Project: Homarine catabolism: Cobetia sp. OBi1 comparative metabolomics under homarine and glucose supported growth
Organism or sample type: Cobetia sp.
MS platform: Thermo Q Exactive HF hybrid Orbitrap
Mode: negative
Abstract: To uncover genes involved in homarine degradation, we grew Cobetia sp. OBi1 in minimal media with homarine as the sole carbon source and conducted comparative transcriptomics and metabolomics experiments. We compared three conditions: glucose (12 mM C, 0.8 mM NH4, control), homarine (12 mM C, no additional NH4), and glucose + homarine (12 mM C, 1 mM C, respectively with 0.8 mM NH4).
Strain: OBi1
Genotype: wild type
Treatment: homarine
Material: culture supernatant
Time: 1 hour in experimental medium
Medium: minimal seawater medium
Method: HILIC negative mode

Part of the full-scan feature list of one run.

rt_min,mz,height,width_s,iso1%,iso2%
20.47,185.010,6.7e4,19,-,-
20.47,97.003,4.5e4,5,-,-
20.50,284.268,7.1e4,15,-,-
20.50,165.041,6.2e4,17,-,-
20.54,61.027,1.1e5,19,-,-
20.54,124.013,5.5e4,7,-,-
20.55,142.040,4.7e4,13,-,-
20.55,149.054,4.6e4,7,-,-
20.57,84.027,5.0e4,19,-,-
20.58,104.024,8.7e4,13,-,-
20.58,61.004,6.7e4,16,-,-
20.58,93.017,5.9e4,15,-,-
20.58,182.955,4.9e4,6,-,-
20.60,71.013,9.0e4,27,-,-
20.60,61.036,7.7e4,5,-,-
20.60,162.078,5.9e4,13,-,-
20.60,152.035,5.2e4,14,-,-
20.61,146.024,7.7e4,54,-,-
20.61,141.066,5.6e4,12,-,-
20.61,103.039,4.1e4,6,-,-
20.63,191.975,7.1e4,14,-,-
20.63,157.086,6.7e4,24,-,-
20.63,277.072,5.6e4,10,-,-
20.63,123.921,4.3e4,9,-,-
20.64,140.965,2.6e5,25,-,-
20.64,239.949,6.4e4,12,-,-
20.67,186.078,2.6e5,12,-,-
20.67,173.046,2.3e5,6,-,-
20.67,165.078,1.4e5,10,-,-
20.67,178.062,1.2e5,14,-,-
20.67,205.073,1.2e5,7,-,-
20.67,183.067,1.2e5,15,-,-
20.67,228.089,1.1e5,13,-,-
20.67,154.062,9.7e4,9,-,-
20.67,204.089,8.4e4,12,-,-
20.67,135.067,8.4e4,36,-,-
20.67,151.062,7.5e4,32,-,-
20.67,180.078,6.9e4,9,-,-
20.67,146.055,6.7e4,10,-,-
20.67,199.062,5.4e4,9,-,-
